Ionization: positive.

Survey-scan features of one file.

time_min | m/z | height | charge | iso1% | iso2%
17.47 | 666.662 | 4.6e1 | - | - | -
17.47 | 764.531 | 4.3e1 | - | - | -
17.47 | 539.542 | 2.9e1 | - | - | -
17.47 | 732.731 | 2.6e1 | - | - | -
17.47 | 742.745 | 1.4e1 | - | - | -
17.48 | 521.492 | 3.5e1 | - | - | -
17.48 | 611.626 | 3.1e1 | - | - | -
17.48 | 504.452 | 1.8e1 | - | - | -
17.48 | 531.390 | 1.7e1 | - | - | -
17.49 | 702.687 | 3.7e1 | - | - | -
17.49 | 546.499 | 3.5e1 | - | - | -
17.49 | 510.501 | 3.2e1 | - | - | -
17.49 | 691.678 | 2.9e1 | - | - | -
17.49 | 498.502 | 2.7e1 | - | - | -
17.49 | 557.470 | 2.3e1 | - | - | -
17.50 | 684.637 | 3.8e1 | - | - | -
17.50 | 549.518 | 3.4e1 | - | - | -
17.50 | 744.712 | 2.5e1 | - | - | -
17.50 | 597.505 | 2.3e1 | - | - | -
17.50 | 473.349 | 2.3e1 | - | - | -
17.50 | 631.600 | 4.9e1 | - | - | -
17.50 | 553.553 | 3.7e1 | - | - | -
17.50 | 443.334 | 3.0e1 | - | - | -
17.50 | 102.093 | 2.4e1 | - | - | -
17.50 | 558.496 | 2.4e1 | - | - | -
17.50 | 545.481 | 2.3e1 | - | - | -
17.50 | 484.400 | 2.2e1 | - | - | -
17.50 | 487.374 | 2.2e1 | - | - | -
17.50 | 519.472 | 2.0e1 | - | - | -
17.50 | 505.453 | 1.7e1 | - | - | -
17.50 | 149.936 | 1.2e1 | - | - | -
17.51 | 567.568 | 4.1e1 | - | - | -
17.51 | 574.540 | 3.6e1 | - | - | -
17.51 | 643.596 | 2.9e1 | - | - | -
17.51 | 509.487 | 2.5e1 | - | - | -
17.51 | 112.088 | 2.3e1 | - | - | -
17.51 | 521.485 | 2.2e1 | - | - | -
17.52 | 561.517 | 3.7e1 | - | - | -
17.52 | 677.664 | 3.7e1 | - | - | -
17.52 | 525.520 | 2.6e1 | - | - | -
17.52 | 956.650 | 1.3e1 | - | - | -
17.53 | 563.539 | 3.8e1 | - | - | -
17.53 | 730.722 | 3.0e1 | - | - | -
17.53 | 625.532 | 2.5e1 | - | - | -
17.53 | 556.578 | 2.2e1 | - | - | -
17.53 | 517.450 | 2.0e1 | - | - | -
17.53 | 584.514 | 2.0e1 | - | - | -
17.54 | 633.612 | 4.5e1 | - | - | -
17.54 | 629.575 | 3.7e1 | - | - | -
17.54 | 598.534 | 3.3e1 | - | - | -
17.54 | 217.109 | 3.1e1 | - | - | -
17.54 | 599.542 | 3.1e1 | - | - | -
17.54 | 557.468 | 2.9e1 | - | - | -
17.54 | 391.291 | 2.6e1 | - | - | -
17.54 | 129.992 | 2.1e1 | - | - | -
17.55 | 619.588 | 4.7e1 | - | - | -
17.55 | 625.656 | 2.9e1 | - | - | -
17.55 | 512.523 | 2.4e1 | - | - | -
17.55 | 533.491 | 2.0e1 | - | - | -
17.55 | 261.137 | 1.6e1 | - | - | -
17.55 | 147.938 | 1.3e1 | - | - | -
17.55 | 452.427 | 1.3e1 | - | - | -
17.55 | 534.512 | 3.7e1 | - | - | -
17.55 | 547.493 | 3.5e1 | - | - | -
17.55 | 401.295 | 3.4e1 | - | - | -
17.55 | 643.582 | 3.2e1 | - | - | -
17.55 | 507.478 | 2.1e1 | - | - | -
17.55 | 541.555 | 2.1e1 | - | - | -
17.55 | 492.448 | 2.1e1 | - | - | -
17.55 | 515.437 | 1.9e1 | - | - | -
17.55 | 542.577 | 1.4e1 | - | - | -
17.55 | 102.096 | 1.2e1 | - | - | -
17.55 | 170.104 | 1.1e1 | - | - | -
17.56 | 680.704 | 4.0e1 | - | - | -
17.56 | 663.478 | 3.8e1 | - | - | -
17.56 | 617.586 | 3.6e1 | - | - | -
17.56 | 714.670 | 3.2e1 | - | - | -
17.56 | 526.433 | 1.6e1 | - | - | -
17.56 | 645.507 | 1.6e1 | - | - | -
17.57 | 614.541 | 4.2e1 | - | - | -
17.57 | 686.646 | 3.6e1 | - | - | -
17.57 | 585.511 | 2.8e1 | - | - | -
17.57 | 445.313 | 2.6e1 | - | - | -
17.57 | 399.310 | 2.5e1 | - | - | -
17.57 | 484.497 | 1.7e1 | - | - | -
17.58 | 102.131 | 3.6e1 | - | - | -
17.58 | 487.362 | 2.9e1 | - | - | -
17.59 | 640.605 | 3.8e1 | - | - | -
17.59 | 627.561 | 3.4e1 | - | - | -
17.59 | 751.530 | 3.3e1 | - | - | -
17.59 | 694.724 | 2.4e1 | - | - | -
17.59 | 494.476 | 1.9e1 | - | - | -
17.59 | 567.454 | 1.3e1 | - | - | -
17.59 | 613.665 | 1.1e1 | - | - | -
17.60 | 702.700 | 4.4e1 | - | - | -
17.60 | 145.990 | 3.6e1 | - | - | -
17.60 | 129.990 | 3.0e1 | - | - | -
17.60 | 489.349 | 2.2e1 | - | - | -
17.61 | 158.970 | 4.9e1 | - | - | -
17.61 | 656.609 | 4.5e1 | - | - | -
17.61 | 524.520 | 4.3e1 | - | - | -
17.61 | 385.298 | 3.5e1 | - | - | -
17.61 | 657.617 | 3.1e1 | - | - | -
17.61 | 535.493 | 2.8e1 | - | - | -
17.61 | 685.453 | 2.7e1 | - | - | -
17.61 | 639.568 | 2.6e1 | - | - | -
17.61 | 533.370 | 2.2e1 | - | - | -
17.61 | 750.720 | 1.2e1 | - | - | -
17.61 | 536.515 | 4.4e1 | - | - | -
17.61 | 430.925 | 3.0e1 | - | - | -
17.61 | 573.525 | 2.5e1 | - | - | -
17.61 | 961.599 | 2.4e1 | - | - | -
17.61 | 506.468 | 2.3e1 | - | - | -
17.61 | 496.499 | 2.1e1 | - | - | -
17.61 | 402.301 | 1.5e1 | - | - | -
17.62 | 406.331 | 2.6e1 | - | - | -
17.62 | 571.487 | 2.5e1 | - | - | -
17.62 | 694.518 | 2.2e1 | - | - | -
17.62 | 555.578 | 2.2e1 | - | - | -
17.62 | 473.345 | 2.0e1 | - | - | -
17.63 | 719.718 | 3.0e1 | - | - | -
17.63 | 585.503 | 2.7e1 | - | - | -
17.63 | 487.374 | 2.4e1 | - | - | -
17.63 | 401.936 | 2.2e1 | - | - | -
17.63 | 326.884 | 1.6e1 | - | - | -
17.64 | 609.611 | 4.7e1 | - | - | -
17.64 | 577.545 | 4.6e1 | - | - | -
17.64 | 750.526 | 4.2e1 | - | - | -
17.64 | 682.635 | 3.4e1 | - | - | -
17.64 | 532.476 | 2.9e1 | - | - | -
17.64 | 304.981 | 2.0e1 | - | - | -
17.64 | 393.308 | 1.6e1 | - | - | -
17.64 | 135.005 | 1.6e1 | - | - | -
17.65 | 617.577 | 4.6e1 | - | - | -
17.65 | 543.459 | 2.6e1 | - | - | -
17.65 | 242.933 | 2.0e1 | - | - | -
17.65 | 499.508 | 1.6e1 | - | - | -
17.66 | 673.643 | 3.9e1 | - | - | -
17.66 | 413.274 | 3.3e1 | - | - | -
17.66 | 587.526 | 3.1e1 | - | - | -
17.66 | 684.624 | 3.0e1 | - | - | -
17.66 | 598.643 | 2.5e1 | - | - | -
17.66 | 366.331 | 2.1e1 | - | - | -
17.66 | 557.474 | 2.1e1 | - | - | -
17.66 | 265.968 | 4.6e1 | - | - | -
17.66 | 551.538 | 3.7e1 | - | - | -
17.66 | 655.590 | 3.5e1 | - | - | -
17.66 | 546.509 | 3.3e1 | - | - | -
17.66 | 413.279 | 3.0e1 | - | - | -
17.66 | 362.934 | 2.3e1 | - | - | -
17.66 | 541.563 | 2.2e1 | - | - | -
17.67 | 563.531 | 4.3e1 | - | - | -
17.67 | 546.492 | 3.5e1 | - | - | -
17.67 | 522.509 | 3.3e1 | - | - | -
17.67 | 720.726 | 2.9e1 | - | - | -
17.67 | 532.484 | 2.9e1 | - | - | -
17.67 | 511.497 | 2.6e1 | - | - | -
17.67 | 469.930 | 1.7e1 | - | - | -
17.67 | 135.010 | 1.3e1 | - | - | -
17.67 | 777.614 | 1.2e1 | - | - | -
17.68 | 548.522 | 4.9e1 | - | - | -
17.68 | 641.572 | 3.3e1 | - | - | -
17.68 | 559.499 | 3.2e1 | - | - | -
17.68 | 693.684 | 2.8e1 | - | - | -
17.68 | 719.539 | 2.0e1 | - | - | -
17.68 | 366.324 | 1.9e1 | - | - | -
17.68 | 415.313 | 1.7e1 | - | - | -
17.68 | 480.451 | 1.7e1 | - | - | -
17.69 | 565.559 | 4.6e1 | - | - | -
17.69 | 698.649 | 3.2e1 | - | - | -
17.69 | 545.481 | 2.7e1 | - | - | -
17.69 | 399.316 | 2.3e1 | - | - | -
17.69 | 687.657 | 2.3e1 | - | - | -
17.69 | 765.523 | 1.6e1 | - | - | -
17.69 | 489.426 | 1.2e1 | - | - | -
17.70 | 560.521 | 3.9e1 | - | - | -
17.70 | 313.240 | 3.2e1 | - | - | -
17.70 | 520.478 | 3.2e1 | - | - | -
17.70 | 445.320 | 2.3e1 | - | - | -
17.70 | 797.523 | 2.2e1 | - | - | -
17.70 | 489.344 | 1.8e1 | - | - | -
17.70 | 504.459 | 1.8e1 | - | - | -
17.70 | 457.339 | 1.6e1 | - | - | -
17.71 | 589.554 | 4.8e1 | - | - | -
17.71 | 629.578 | 4.7e1 | - | - | -
17.71 | 615.555 | 4.7e1 | - | - | -
17.71 | 645.614 | 4.3e1 | - | - | -
17.71 | 671.628 | 2.7e1 | - | - | -
17.71 | 482.468 | 2.5e1 | - | - | -
17.71 | 493.448 | 1.8e1 | - | - | -
17.72 | 534.506 | 4.8e1 | - | - | -
17.72 | 692.701 | 4.8e1 | - | - | -
17.72 | 535.498 | 3.8e1 | - | - | -
17.72 | 659.628 | 3.8e1 | - | - | -
17.72 | 599.538 | 3.8e1 | - | - | -
17.72 | 584.612 | 3.4e1 | - | - | -
17.72 | 401.288 | 2.9e1 | - | - | -
17.72 | 597.612 | 2.9e1 | - | - | -
17.72 | 385.300 | 2.7e1 | - | - | -
17.72 | 509.475 | 2.5e1 | - | - | -
17.72 | 505.446 | 2.1e1 | - | - | -
17.72 | 543.470 | 2.0e1 | - | - | -
17.72 | 136.027 | 1.7e1 | - | - | -
17.72 | 772.763 | 1.5e1 | - | - | -
17.72 | 549.520 | 4.1e1 | - | - | -
17.72 | 573.513 | 3.6e1 | - | - | -
17.72 | 510.509 | 3.6e1 | - | - | -
17.72 | 613.546 | 3.3e1 | - | - | -
17.72 | 492.456 | 2.2e1 | - | - | -
17.72 | 495.472 | 1.9e1 | - | - | -
17.72 | 709.533 | 1.5e1 | - | - | -
17.73 | 551.533 | 4.4e1 | - | - | -
17.73 | 561.514 | 4.0e1 | - | - | -
17.73 | 536.518 | 3.8e1 | - | - | -
17.73 | 657.600 | 3.5e1 | - | - | -
17.73 | 679.696 | 3.4e1 | - | - | -
17.73 | 515.432 | 2.0e1 | - | - | -
17.73 | 304.982 | 1.4e1 | - | - | -
17.73 | 503.433 | 1.3e1 | - | - | -
17.73 | 927.251 | 1.2e1 | - | - | -
17.74 | 526.533 | 4.9e1 | - | - | -
17.74 | 598.631 | 3.3e1 | - | - | -
17.74 | 705.542 | 3.2e1 | - | - | -
17.74 | 273.176 | 3.1e1 | - | - | -
17.74 | 583.608 | 2.8e1 | - | - | -
17.74 | 507.457 | 2.3e1 | - | - | -
17.74 | 527.438 | 1.9e1 | - | - | -
17.74 | 124.091 | 1.7e1 | - | - | -
17.74 | 336.321 | 1.4e1 | - | - | -
17.75 | 587.528 | 4.5e1 | - | - | -
17.75 | 637.645 | 4.3e1 | - | - | -
17.75 | 521.487 | 3.0e1 | - | - | -
17.75 | 585.507 | 3.0e1 | - | - | -
17.75 | 531.460 | 2.8e1 | - | - | -
17.75 | 484.399 | 2.3e1 | - | - | -
17.75 | 399.312 | 2.2e1 | - | - | -
17.75 | 424.371 | 1.9e1 | - | - | -
17.75 | 393.295 | 1.5e1 | - | - | -
17.75 | 407.337 | 1.3e1 | - | - | -
17.76 | 553.547 | 4.5e1 | - | - | -
17.76 | 641.580 | 4.2e1 | - | - | -
17.76 | 524.519 | 4.2e1 | - | - | -
17.76 | 670.627 | 3.8e1 | - | - | -
17.76 | 529.443 | 2.6e1 | - | - | -
17.76 | 505.451 | 2.3e1 | - | - | -
17.76 | 102.130 | 1.0e1 | - | - | -
17.77 | 574.537 | 4.8e1 | - | - | -
17.77 | 106.088 | 2.4e1 | - | - | -
17.77 | 732.744 | 2.2e1 | - | - | -
17.77 | 490.434 | 1.4e1 | - | - | -
17.77 | 561.523 | 4.4e1 | - | - | -
17.77 | 617.578 | 4.0e1 | - | - | -
17.77 | 688.670 | 3.9e1 | - | - | -
17.77 | 145.990 | 3.1e1 | - | - | -
17.78 | 522.505 | 3.6e1 | - | - | -
17.78 | 149.940 | 1.2e1 | - | - | -
17.79 | 638.669 | 4.1e1 | - | - | -
17.79 | 635.645 | 3.8e1 | - | - | -
17.79 | 657.624 | 3.2e1 | - | - | -
17.79 | 523.502 | 3.2e1 | - | - | -
17.80 | 663.661 | 3.7e1 | - | - | -
17.80 | 651.668 | 3.3e1 | - | - | -
17.82 | 566.719 | 4.5e1 | - | - | -
17.82 | 109.966 | 3.0e1 | - | - | -
17.82 | 705.614 | 1.4e1 | - | - | -
17.83 | 158.007 | 4.5e1 | - | - | -
17.83 | 178.995 | 4.2e1 | - | - | -
17.83 | 459.735 | 2.1e1 | - | - | -
17.84 | 475.723 | 2.6e1 | - | - | -
17.85 | 140.960 | 4.9e1 | - | - | -
17.85 | 153.992 | 2.0e1 | - | - | -
17.85 | 102.017 | 1.4e1 | - | - | -
17.85 | 363.790 | 1.0e1 | - | - | -
17.86 | 163.995 | 2.4e1 | - | - | -
17.87 | 425.770 | 4.8e1 | - | - | -
17.87 | 171.999 | 3.9e1 | - | - | -
17.87 | 283.916 | 2.9e1 | - | - | -
17.87 | 446.723 | 2.9e1 | - | - | -
17.87 | 130.014 | 2.3e1 | - | - | -
17.87 | 429.747 | 2.2e1 | - | - | -
17.87 | 109.024 | 1.2e1 | - | - | -
17.88 | 396.750 | 3.7e1 | - | - | -
17.88 | 314.830 | 2.5e1 | - | - | -
17.88 | 325.832 | 1.5e1 | - | - | -
17.88 | 370.838 | 4.3e1 | - | - | -
17.88 | 272.887 | 4.2e1 | - | - | -
17.88 | 249.912 | 1.3e1 | - | - | -
17.89 | 174.962 | 3.8e1 | - | - | -
17.89 | 133.932 | 3.6e1 | - | - | -
17.89 | 358.816 | 3.3e1 | - | - | -
17.89 | 124.962 | 2.2e1 | - | - | -
17.89 | 296.863 | 1.2e1 | - | - | -
17.89 | 166.990 | 1.1e1 | - | - | -
17.90 | 293.865 | 3.5e1 | - | - | -
17.91 | 127.969 | 1.9e1 | - | - | -
17.92 | 156.971 | 4.8e1 | - | - | -
17.92 | 117.941 | 2.4e1 | - | - | -
17.92 | 153.005 | 1.9e1 | - | - | -
17.92 | 477.728 | 1.3e1 | - | - | -
17.92 | 108.965 | 1.2e1 | - | - | -
17.93 | 143.967 | 3.7e1 | - | - | -
17.93 | 300.896 | 2.4e1 | - | - | -
17.93 | 109.969 | 1.0e1 | - | - | -
17.93 | 225.898 | 9.1e0 | - | - | -
17.94 | 196.002 | 1.4e1 | - | - | -
17.94 | 454.789 | 1.3e1 | - | - | -
17.94 | 253.848 | 1.1e1 | - | - | -
17.94 | 109.020 | 9.5e0 | - | - | -
17.94 | 126.966 | 3.4e1 | - | - | -
17.94 | 172.965 | 3.1e1 | - | - | -
17.94 | 409.792 | 1.3e1 | - | - | -
17.94 | 208.950 | 1.1e1 | - | - | -
17.95 | 494.827 | 3.1e1 | - | - | -
17.95 | 262.867 | 2.7e1 | - | - | -
17.95 | 139.997 | 2.5e1 | - | - | -
17.95 | 434.716 | 1.6e1 | - | - | -
17.95 | 187.969 | 1.4e1 | - | - | -
17.95 | 185.924 | 1.3e1 | - | - | -
17.95 | 410.788 | 1.1e1 | - | - | -
17.95 | 245.876 | 1.0e1 | - | - | -
17.96 | 494.818 | 2.9e1 | - | - | -
17.96 | 117.939 | 2.8e1 | - | - | -
17.96 | 146.980 | 2.7e1 | - | - | -
17.96 | 451.805 | 1.7e1 | - | - | -
17.96 | 105.964 | 1.4e1 | - | - | -
17.96 | 148.472 | 1.3e1 | - | - | -
17.96 | 286.894 | 1.1e1 | - | - | -
17.96 | 143.043 | 1.1e1 | - | - | -
17.96 | 204.976 | 9.1e0 | - | - | -
17.97 | 145.937 | 3.8e1 | - | - | -
17.97 | 512.833 | 3.4e1 | - | - | -
17.97 | 480.733 | 1.9e1 | - | - | -
17.97 | 127.973 | 1.8e1 | - | - | -
17.97 | 141.001 | 1.6e1 | - | - | -
17.97 | 176.975 | 1.4e1 | - | - | -
17.97 | 361.804 | 1.3e1 | - | - | -
17.97 | 103.959 | 1.0e1 | - | - | -
17.98 | 304.898 | 4.9e1 | - | - | -
17.98 | 110.523 | 3.7e1 | - | - | -
17.98 | 144.986 | 2.7e1 | - | - | -
17.98 | 271.898 | 2.1e1 | - | - | -
17.98 | 134.479 | 8.7e0 | - | - | -
17.99 | 525.725 | 1.4e1 | - | - | -
17.99 | 302.904 | 1.4e1 | - | - | -
17.99 | 113.017 | 8.1e0 | - | - | -
17.99 | 136.465 | 1.3e1 | - | - | -
18.00 | 276.903 | 3.0e1 | - | - | -
18.01 | 230.890 | 1.6e1 | - | - | -
18.01 | 102.018 | 1.6e1 | - | - | -
18.01 | 100.013 | 1.0e1 | - | - | -
18.01 | 306.886 | 8.1e0 | - | - | -
18.02 | 185.922 | 1.6e1 | - | - | -
18.02 | 248.883 | 1.2e1 | - | - | -
18.03 | 406.796 | 1.7e1 | - | - | -
18.03 | 109.026 | 1.5e1 | - | - | -
18.04 | 183.990 | 2.2e1 | - | - | -
18.04 | 172.968 | 1.6e1 | - | - | -
18.04 | 111.523 | 1.1e1 | - | - | -
18.05 | 512.825 | 2.6e1 | - | - | -
18.05 | 144.990 | 2.5e1 | - | - | -
18.05 | 282.904 | 1.1e1 | - | - | -
18.05 | 509.728 | 3.0e1 | - | - | -
18.05 | 256.897 | 2.7e1 | - | - | -
18.05 | 494.828 | 1.9e1 | - | - | -
18.05 | 127.459 | 1.5e1 | - | - | -
18.05 | 288.901 | 1.5e1 | - | - | -
18.05 | 139.004 | 1.4e1 | - | - | -
18.06 | 206.437 | 9.1e0 | - | - | -
18.06 | 103.962 | 8.3e0 | - | - | -
18.07 | 112.020 | 2.4e1 | - | - | -
18.08 | 238.377 | 1.4e1 | - | - | -
18.09 | 304.900 | 2.8e1 | - | - | -
18.09 | 597.668 | 1.7e1 | - | - | -
18.09 | 125.972 | 1.3e1 | - | - | -
18.09 | 330.803 | 1.0e1 | - | - | -
18.10 | 285.900 | 1.8e1 | - | - | -
18.10 | 261.879 | 1.6e1 | - | - | -
18.10 | 235.881 | 1.5e1 | - | - | -
18.10 | 242.890 | 9.1e0 | - | - | -
18.11 | 480.726 | 2.9e1 | - | - | -
18.11 | 140.959 | 2.1e1 | - | - | -
18.11 | 406.811 | 1.3e1 | - | - | -
18.11 | 131.935 | 1.2e1 | - | - | -
18.12 | 453.786 | 3.8e1 | - | - | -
18.12 | 217.867 | 1.7e1 | - | - | -
18.13 | 264.876 | 1.3e1 | - | - | -
18.14 | 272.900 | 9.1e0 | - | - | -
18.16 | 138.994 | 1.4e1 | - | - | -
18.16 | 581.678 | 1.1e1 | - | - | -
18.16 | 244.880 | 2.8e1 | - | - | -
18.16 | 218.876 | 1.5e1 | - | - | -
18.18 | 318.801 | 3.4e1 | - | - | -
18.18 | 144.986 | 1.6e1 | - | - | -
18.18 | 230.902 | 1.1e1 | - | - | -
18.19 | 115.972 | 3.6e1 | - | - | -
18.19 | 276.907 | 2.8e1 | - | - | -
18.19 | 293.854 | 1.0e1 | - | - | -
18.19 | 554.710 | 8.9e0 | - | - | -
18.20 | 304.895 | 2.9e1 | - | - | -
18.20 | 140.961 | 2.0e1 | - | - | -
